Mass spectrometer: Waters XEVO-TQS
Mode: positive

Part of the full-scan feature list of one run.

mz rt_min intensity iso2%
180.826 6.56 1.6e7 -
180.698 6.56 1.4e7 -
181.211 6.56 1.1e7 -
157.913 6.56 1.0e7 -
157.657 6.56 9.1e6 -
157.849 6.56 7.7e6 -
297.892 6.56 7.3e6 -
180.506 6.56 7.2e6 -
297.828 6.56 6.5e6 -
297.636 6.56 6.4e6 -
158.105 6.56 6.4e6 -
297.764 6.56 6.1e6 -
391.275 15.10 7.9e6 -
391.211 15.10 7.6e6 -
390.763 15.10 6.6e6 -
391.019 15.10 6.3e6 -
118.165 15.15 1.2e7 -
117.781 15.15 1.1e7 -
117.653 15.15 8.7e6 -
117.589 15.15 7.0e6 -
332.135 15.20 1.3e8 -
331.815 15.20 1.3e8 -
332.071 15.20 1.3e8 -
332.007 15.20 1.3e8 -
332.327 15.20 1.3e8 -
331.943 15.20 1.3e8 -
332.455 15.20 1.3e8 -
331.879 15.20 1.3e8 -
332.391 15.20 1.3e8 -
332.199 15.20 1.3e8 -
331.751 15.20 1.3e8 -
332.263 15.20 1.3e8 -
332.519 15.20 1.3e8 -
331.687 15.20 1.0e8 -
333.159 15.20 7.8e7 -
333.223 15.20 7.7e7 -
332.583 15.20 7.7e7 -
333.031 15.20 7.7e7 -
333.351 15.20 7.5e7 -
333.095 15.20 7.4e7 -
